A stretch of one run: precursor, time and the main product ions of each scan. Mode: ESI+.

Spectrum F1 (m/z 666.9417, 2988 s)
dominant: 369.339
minor: 147.058 / 149.105 / 161.079 / 243.198 / 259.207 / 368.852 / 500.696 / 542.843 / 624.864

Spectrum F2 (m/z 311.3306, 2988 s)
dominant: 221.089 / 238.992
intermediate: 73.059 / 91.033 / 225.009
minor: 56.929 / 68.957 / 70.892 / 226.968

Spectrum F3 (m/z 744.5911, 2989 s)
dominant: 184.130
intermediate: 497.938 / 512.829 / 539.899 / 603.481 / 621.944
minor: 183.794 / 413.727 / 455.887 / 526.996

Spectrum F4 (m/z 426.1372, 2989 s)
dominant: 355.701
intermediate: 101.042 / 229.005
minor: 87.958 / 89.030 / 270.850 / 355.221 / 356.706 / 384.206 / 408.957

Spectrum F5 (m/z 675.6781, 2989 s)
dominant: 369.343 / 467.891 / 509.854 / 551.951
intermediate: 184.096 / 355.743 / 383.797 / 425.848 / 440.884 / 524.942

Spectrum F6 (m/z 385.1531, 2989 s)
dominant: 227.052
intermediate: 91.004 / 149.042 / 167.064 / 221.045 / 223.179 / 224.992 / 239.013 / 241.161 / 300.886

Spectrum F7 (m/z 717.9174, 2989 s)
dominant: 428.747 / 512.874 / 523.888 / 608.008
intermediate: 386.900 / 470.742 / 484.715 / 498.818 / 537.991 / 565.863

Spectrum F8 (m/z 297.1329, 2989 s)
dominant: 226.979
intermediate: 56.976 / 72.923 / 91.029 / 225.037 / 225.995 / 229.036
minor: 68.974 / 74.933 / 283.092

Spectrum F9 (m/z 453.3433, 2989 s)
dominant: 435.344
intermediate: 102.107 / 209.145 / 210.078
minor: 100.127 / 215.024 / 228.066 / 307.263 / 364.910 / 435.863

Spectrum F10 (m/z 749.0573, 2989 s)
dominant: 88.058
minor: 399.816 / 412.748 / 425.764 / 427.767 / 472.927 / 527.034 / 536.868

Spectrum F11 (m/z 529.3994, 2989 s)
dominant: 103.121 / 104.107 / 184.079
minor: 60.081 / 145.025 / 346.246 / 511.265 / 511.624

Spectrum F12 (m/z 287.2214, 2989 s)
dominant: 99.050 / 111.120
intermediate: 55.028 / 56.987 / 69.060 / 81.042 / 95.111 / 123.161 / 175.096 / 269.019

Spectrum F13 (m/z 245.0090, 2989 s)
dominant: 54.961 / 56.976 / 83.059 / 98.995 / 119.077 / 163.034 / 217.041
intermediate: 84.092 / 144.943 / 160.820

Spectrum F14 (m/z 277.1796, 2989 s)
dominant: 57.035 / 101.129 / 161.097 / 177.970 / 221.086 / 236.163
intermediate: 123.065 / 164.955 / 205.053 / 222.056

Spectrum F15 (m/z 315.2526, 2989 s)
dominant: 57.048 / 102.097 / 139.134 / 140.115 / 203.157 / 204.142 / 216.056 / 260.023
intermediate: 54.922 / 81.061

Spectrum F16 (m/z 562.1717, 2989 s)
dominant: 88.124
minor: 170.988 / 291.747 / 357.334 / 365.288 / 385.902 / 404.362 / 427.839 / 487.813 / 544.316

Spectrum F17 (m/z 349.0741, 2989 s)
dominant: 102.128
intermediate: 87.996 / 146.945 / 148.981
minor: 56.894 / 59.934 / 71.006 / 121.016 / 228.987 / 289.224

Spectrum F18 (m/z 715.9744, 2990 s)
dominant: 385.730 / 426.836 / 427.704 / 469.739 / 511.936 / 515.852
intermediate: 399.754 / 523.049 / 543.873 / 579.928

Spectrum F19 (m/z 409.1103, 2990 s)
dominant: 56.961 / 87.986 / 123.100 / 228.745 / 381.932
intermediate: 136.894 / 271.971 / 331.931 / 354.166 / 393.401

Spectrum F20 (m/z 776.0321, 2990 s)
dominant: 88.083 / 471.934 / 522.966 / 581.971 / 609.072
intermediate: 429.822 / 486.843 / 513.925 / 540.170 / 555.886

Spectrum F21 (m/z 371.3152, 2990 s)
dominant: 73.017 / 91.068 / 286.986
intermediate: 129.001 / 149.077 / 284.934 / 303.134 / 355.163 / 356.911 / 357.286

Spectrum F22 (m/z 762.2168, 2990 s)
dominant: 184.079
intermediate: 102.133 / 185.120
minor: 88.072 / 186.128 / 301.162

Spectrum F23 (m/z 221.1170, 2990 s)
dominant: 73.036 / 91.027 / 92.116
intermediate: 74.004
minor: 56.992 / 86.899 / 100.939 / 162.043 / 165.960 / 180.164

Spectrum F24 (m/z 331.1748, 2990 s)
dominant: 98.978
minor: 69.036 / 70.985 / 80.912 / 92.060 / 95.078 / 108.060 / 117.041 / 228.999 / 313.160

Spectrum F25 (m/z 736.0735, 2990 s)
dominant: 102.101
intermediate: 74.004 / 88.055 / 551.994
minor: 425.800 / 509.988 / 516.798 / 524.925 / 618.912 / 657.761

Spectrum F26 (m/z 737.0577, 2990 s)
dominant: 510.943 / 553.038
intermediate: 88.079 / 103.142 / 426.682 / 468.725 / 469.097 / 525.606 / 526.152 / 659.018

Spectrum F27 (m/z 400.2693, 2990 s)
dominant: 88.106
intermediate: 56.968 / 199.032 / 249.125 / 267.253 / 277.145 / 400.270
minor: 71.056 / 101.117 / 111.123

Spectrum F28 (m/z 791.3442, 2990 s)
dominant: 102.114 / 184.072 / 315.264
intermediate: 314.348 / 651.496 / 775.388
minor: 432.174 / 494.253 / 548.983 / 774.578

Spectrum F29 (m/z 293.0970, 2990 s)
dominant: 101.071 / 123.009
intermediate: 148.972
minor: 56.961 / 58.971 / 109.075 / 135.086 / 197.046 / 209.054 / 233.297

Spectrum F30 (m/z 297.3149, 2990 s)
dominant: 226.985
intermediate: 54.943 / 56.922 / 72.937 / 81.000 / 90.967 / 97.117 / 225.099 / 226.085 / 229.020

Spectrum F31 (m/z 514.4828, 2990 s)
dominant: 119.128 / 355.415
intermediate: 84.919 / 225.035 / 358.282 / 384.941 / 387.012 / 400.951 / 457.261 / 498.332

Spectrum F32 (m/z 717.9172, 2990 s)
dominant: 88.091
intermediate: 184.013 / 429.683 / 472.923 / 497.737 / 525.897
minor: 430.720 / 501.024 / 526.320 / 550.952

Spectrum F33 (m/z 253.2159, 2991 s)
dominant: 57.012 / 98.949 / 141.102 / 197.113
intermediate: 69.026 / 81.007 / 85.091 / 95.096 / 97.027 / 179.008

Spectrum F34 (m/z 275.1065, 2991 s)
dominant: 104.947 / 197.042
intermediate: 56.930 / 97.072 / 121.090 / 123.068 / 148.957 / 257.122
minor: 107.051 / 135.027

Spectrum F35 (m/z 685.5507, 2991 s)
dominant: 570.577
intermediate: 359.020
minor: 148.866 / 159.155 / 221.102 / 225.038 / 355.157 / 359.911 / 429.021 / 430.036

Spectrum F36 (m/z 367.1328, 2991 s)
dominant: 101.036
intermediate: 197.045 / 198.057 / 350.068
minor: 57.042 / 58.898 / 102.073 / 217.074 / 311.316 / 351.157

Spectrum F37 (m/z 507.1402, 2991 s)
dominant: 123.056
intermediate: 87.925 / 124.127 / 381.968 / 395.814 / 424.167
minor: 353.918 / 420.896 / 423.339 / 423.766

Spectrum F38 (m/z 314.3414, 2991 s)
dominant: 91.108 / 92.028 / 225.113
intermediate: 54.917 / 81.060 / 149.093 / 150.040
minor: 56.978 / 79.047 / 99.050

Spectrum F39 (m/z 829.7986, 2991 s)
dominant: 570.575
intermediate: 184.034 / 523.560
minor: 86.001 / 95.028 / 225.228 / 272.289 / 570.236 / 571.088

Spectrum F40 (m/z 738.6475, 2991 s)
dominant: 184.044
minor: 102.103 / 185.149

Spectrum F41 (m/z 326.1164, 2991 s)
dominant: 241.976
intermediate: 58.996
minor: 57.036 / 88.049 / 89.042 / 117.038 / 121.070 / 183.093 / 284.129

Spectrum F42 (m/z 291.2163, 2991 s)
dominant: 120.994
intermediate: 57.032 / 58.938 / 104.870 / 123.114 / 197.183 / 273.273
minor: 163.053 / 196.848 / 213.018

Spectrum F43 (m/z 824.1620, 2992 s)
dominant: 94.998 / 102.080 / 468.910 / 526.007 / 553.165
intermediate: 503.943 / 552.825 / 584.907 / 590.098 / 657.951

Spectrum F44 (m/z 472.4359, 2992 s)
dominant: 102.116
intermediate: 88.082 / 230.964 / 356.703 / 384.935
minor: 89.006 / 213.167 / 277.128 / 391.252 / 454.509

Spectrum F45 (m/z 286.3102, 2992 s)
dominant: 56.965
intermediate: 71.002 / 83.059 / 99.009 / 111.000 / 142.138 / 144.896 / 241.101 / 269.150 / 270.151

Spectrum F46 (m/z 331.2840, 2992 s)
dominant: 98.996
intermediate: 56.976 / 271.130
minor: 54.915 / 91.004 / 97.116 / 108.108 / 111.143 / 176.901 / 229.032

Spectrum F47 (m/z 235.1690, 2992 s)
dominant: 56.933 / 58.930 / 69.018 / 95.099
intermediate: 83.075 / 93.022 / 121.021 / 162.956 / 180.965 / 190.952

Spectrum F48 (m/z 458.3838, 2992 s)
dominant: 88.002 / 127.169
intermediate: 71.010 / 102.060 / 181.203 / 202.956 / 308.282 / 328.705
minor: 73.948 / 144.071

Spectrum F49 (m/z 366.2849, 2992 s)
dominant: 56.962 / 58.904 / 88.064
intermediate: 74.067 / 94.963 / 97.048 / 101.092 / 114.947 / 156.951 / 331.248

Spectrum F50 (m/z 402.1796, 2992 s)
dominant: 99.042 / 225.071 / 226.037 / 295.990
intermediate: 100.033 / 221.072 / 222.095 / 239.065 / 239.987 / 300.106

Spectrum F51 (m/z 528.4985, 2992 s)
dominant: 102.097
intermediate: 103.074 / 183.945
minor: 104.092

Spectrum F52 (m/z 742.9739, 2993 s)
dominant: 495.737 / 510.787 / 537.929 / 619.916
intermediate: 383.680 / 411.720 / 453.839 / 468.888 / 511.298 / 577.702

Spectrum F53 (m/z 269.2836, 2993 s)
dominant: 99.080
intermediate: 54.976
minor: 56.940 / 69.024 / 80.995

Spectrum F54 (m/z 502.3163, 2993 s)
dominant: 88.084
minor: 74.099 / 102.041

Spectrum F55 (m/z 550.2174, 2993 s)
dominant: 384.741 / 426.774
intermediate: 356.806 / 468.779
minor: 222.069 / 239.117 / 240.052 / 242.043 / 469.172 / 510.989

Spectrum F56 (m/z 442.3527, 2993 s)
dominant: 58.892 / 99.061 / 102.087
intermediate: 95.064 / 100.066 / 117.070 / 353.085 / 373.065
minor: 59.981 / 353.409

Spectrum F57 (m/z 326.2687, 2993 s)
dominant: 58.964 / 242.017
intermediate: 56.968 / 70.966 / 88.007 / 89.043 / 117.159 / 121.050 / 183.165 / 284.068

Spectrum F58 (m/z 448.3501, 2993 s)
dominant: 149.006
intermediate: 56.951 / 70.935 / 85.103 / 149.967 / 167.031 / 362.021
minor: 72.921 / 91.117 / 360.952

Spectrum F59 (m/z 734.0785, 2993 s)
dominant: 102.116
intermediate: 74.079 / 88.002 / 184.037 / 466.071 / 550.011
minor: 427.053 / 428.088 / 477.966 / 562.913

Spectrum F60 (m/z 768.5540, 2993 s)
dominant: 184.122
minor: 184.862 / 203.140 / 341.282 / 495.438 / 627.640

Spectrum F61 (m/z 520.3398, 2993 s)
dominant: 102.116
intermediate: 88.121 / 104.085 / 183.996
minor: 220.946 / 239.137 / 299.156 / 383.149 / 502.236

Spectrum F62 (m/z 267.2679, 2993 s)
dominant: 56.925
intermediate: 69.056 / 80.972 / 97.030 / 98.980 / 101.007 / 123.100 / 147.013 / 150.978 / 165.076

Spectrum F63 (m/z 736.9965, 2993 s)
dominant: 102.051 / 553.027
intermediate: 103.108 / 426.839 / 441.676 / 468.852 / 482.867 / 525.856 / 585.062 / 659.101

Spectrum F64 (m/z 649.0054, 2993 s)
dominant: 356.760 / 440.791 / 455.754 / 549.137
intermediate: 398.678 / 413.727 / 441.174 / 506.882 / 522.025 / 548.790

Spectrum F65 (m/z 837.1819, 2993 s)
dominant: 102.105 / 184.092
intermediate: 138.997 / 375.002 / 551.988 / 583.864
minor: 103.123 / 124.985 / 474.995 / 556.976

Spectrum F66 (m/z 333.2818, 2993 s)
dominant: 197.133
intermediate: 81.001 / 98.914 / 99.963 / 100.980 / 133.003 / 147.044 / 148.977 / 162.897 / 290.989

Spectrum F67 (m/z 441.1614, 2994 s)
dominant: 99.048
intermediate: 352.133
minor: 356.864 / 370.686

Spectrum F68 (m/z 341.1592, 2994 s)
dominant: 73.084 / 91.019 / 99.111
intermediate: 324.980
minor: 57.018 / 81.084 / 83.026 / 85.071 / 95.070 / 109.048

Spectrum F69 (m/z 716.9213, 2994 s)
dominant: 385.766 / 469.856 / 511.757 / 515.828 / 522.809 / 579.982 / 607.091
intermediate: 427.787 / 484.841 / 512.172

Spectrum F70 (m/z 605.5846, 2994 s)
dominant: 299.198 / 346.289 / 570.615
intermediate: 71.035 / 81.020 / 109.084 / 265.230 / 346.658 / 415.716
minor: 69.010

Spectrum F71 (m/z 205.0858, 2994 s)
dominant: 114.952 / 118.953 / 132.941 / 150.000 / 177.949
intermediate: 58.050 / 83.005 / 87.991 / 149.043 / 187.917

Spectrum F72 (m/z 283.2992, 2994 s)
dominant: 142.060
intermediate: 88.113
minor: 54.956

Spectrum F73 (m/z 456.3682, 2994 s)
dominant: 102.110
intermediate: 73.987 / 88.088 / 356.432
minor: 60.086 / 167.866 / 219.156 / 231.145 / 306.261 / 414.736

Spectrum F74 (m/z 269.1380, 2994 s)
dominant: 99.031
intermediate: 54.951 / 56.926 / 100.040
minor: 55.957 / 71.080 / 81.897 / 154.007 / 158.088 / 228.026

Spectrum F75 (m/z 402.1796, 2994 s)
dominant: 70.969 / 149.031 / 227.153 / 298.149
intermediate: 91.034 / 222.106 / 222.996 / 240.144 / 344.918 / 363.107

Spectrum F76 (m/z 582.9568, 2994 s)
dominant: 382.801 / 424.780 / 466.790 / 508.987
intermediate: 354.781 / 551.114
minor: 397.653 / 398.695 / 523.919 / 550.757

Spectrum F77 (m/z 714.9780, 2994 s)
dominant: 383.843 / 425.817 / 467.816 / 509.904 / 577.943 / 605.010
intermediate: 355.708 / 482.825 / 513.847 / 542.014

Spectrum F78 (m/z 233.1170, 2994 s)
dominant: 56.963 / 58.995 / 121.049 / 176.927
intermediate: 68.927 / 105.048 / 159.073 / 160.967 / 191.018 / 215.026

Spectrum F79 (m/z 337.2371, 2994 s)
dominant: 87.070 / 249.180 / 277.074
intermediate: 56.934 / 58.922 / 95.049 / 136.983 / 193.239 / 221.148 / 319.038

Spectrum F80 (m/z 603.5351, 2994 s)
dominant: 69.034 / 80.943 / 83.115 / 95.080 / 97.094 / 265.190
intermediate: 67.025 / 149.029 / 428.671 / 497.884

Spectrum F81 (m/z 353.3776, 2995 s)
dominant: 56.976 / 68.994 / 99.002
intermediate: 66.980 / 82.974 / 85.075 / 99.954 / 100.999 / 101.962 / 108.955

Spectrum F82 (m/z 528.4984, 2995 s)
dominant: 103.100 / 104.122 / 184.015 / 369.135
intermediate: 88.122 / 127.159 / 185.015 / 257.109 / 425.169 / 512.459

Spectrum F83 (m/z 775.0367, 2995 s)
dominant: 315.335 / 467.949 / 509.962 / 513.810 / 578.012 / 714.974
intermediate: 314.355 / 425.944 / 541.945 / 605.060

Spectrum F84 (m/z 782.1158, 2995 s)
dominant: 184.043
intermediate: 552.955
minor: 468.907 / 510.908 / 525.952 / 584.969

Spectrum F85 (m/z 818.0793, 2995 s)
dominant: 184.090 / 400.936 / 468.840 / 552.912 / 758.166
intermediate: 356.656 / 385.201 / 525.844 / 526.884 / 584.926

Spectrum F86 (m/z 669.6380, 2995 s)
dominant: 369.410
intermediate: 121.148 / 125.102 / 135.136 / 187.157 / 230.239 / 371.149 / 407.425 / 651.431
minor: 161.122

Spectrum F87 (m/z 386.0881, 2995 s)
dominant: 225.034 / 226.009 / 357.745
intermediate: 73.074 / 221.093 / 222.063 / 239.143 / 240.049 / 296.071 / 300.055

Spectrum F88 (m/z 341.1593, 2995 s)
dominant: 72.954 / 91.104 / 98.948 / 100.024
intermediate: 57.016 / 73.991 / 92.079 / 325.925
minor: 69.023 / 121.948

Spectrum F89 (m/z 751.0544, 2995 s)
dominant: 88.098
intermediate: 88.949
minor: 257.325 / 467.712 / 512.671 / 539.874 / 551.093 / 566.956 / 581.002 / 583.025

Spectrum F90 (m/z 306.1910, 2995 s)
dominant: 99.087
minor: 73.072 / 88.089 / 162.013

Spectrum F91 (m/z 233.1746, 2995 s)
dominant: 56.988
intermediate: 58.964 / 68.986 / 105.066 / 145.000 / 159.039 / 163.029 / 172.994 / 177.108 / 215.024

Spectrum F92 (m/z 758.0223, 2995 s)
dominant: 184.125 / 299.084
intermediate: 356.810 / 359.044 / 415.024 / 426.759 / 468.729 / 510.940 / 525.956 / 552.972

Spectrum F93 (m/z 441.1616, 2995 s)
dominant: 88.121 / 98.954 / 353.098
intermediate: 58.930 / 100.064 / 357.682 / 371.797
minor: 116.998 / 175.041 / 355.973

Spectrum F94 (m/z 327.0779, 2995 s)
dominant: 221.045 / 239.040
intermediate: 99.063 / 225.035
minor: 56.996 / 72.998 / 90.997 / 102.095 / 226.980 / 244.063

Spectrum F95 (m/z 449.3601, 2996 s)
dominant: 102.062
intermediate: 88.082 / 141.060
minor: 72.944 / 285.082 / 354.928 / 363.982 / 369.111 / 394.113 / 432.399

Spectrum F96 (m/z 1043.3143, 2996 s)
dominant: 384.675 / 468.811 / 510.835 / 525.695 / 552.915
intermediate: 383.743 / 399.010 / 400.936 / 520.822 / 584.918

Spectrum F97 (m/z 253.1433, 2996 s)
dominant: 56.963 / 99.061 / 141.066 / 197.164 / 253.141
intermediate: 68.907 / 95.102 / 109.134 / 179.153 / 228.929

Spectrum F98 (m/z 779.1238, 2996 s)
dominant: 102.107 / 513.880 / 550.160 / 581.940
intermediate: 429.935 / 517.489 / 546.020 / 567.763 / 595.051 / 718.999

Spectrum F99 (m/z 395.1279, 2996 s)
dominant: 120.999
intermediate: 56.964 / 69.054 / 71.058 / 81.080 / 97.010 / 111.017 / 197.110 / 301.020 / 317.031

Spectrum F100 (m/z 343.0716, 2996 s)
dominant: 72.967 / 91.071 / 104.955 / 163.046 / 326.913
intermediate: 93.077 / 254.948 / 282.942 / 325.133
minor: 95.133

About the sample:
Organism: Homo sapiens
Instrument: Orbitrap Eclipse
Study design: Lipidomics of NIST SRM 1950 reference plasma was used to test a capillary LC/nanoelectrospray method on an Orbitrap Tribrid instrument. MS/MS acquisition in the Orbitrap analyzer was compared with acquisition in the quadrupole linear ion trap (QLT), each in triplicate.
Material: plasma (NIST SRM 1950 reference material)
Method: MS/MS in quadrupole linear ion trap
Data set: Maximizing MS/MS Acquisition for Lipidomics Using Capillary Separation and Orbitrap Tribrid Mass Spectrometer
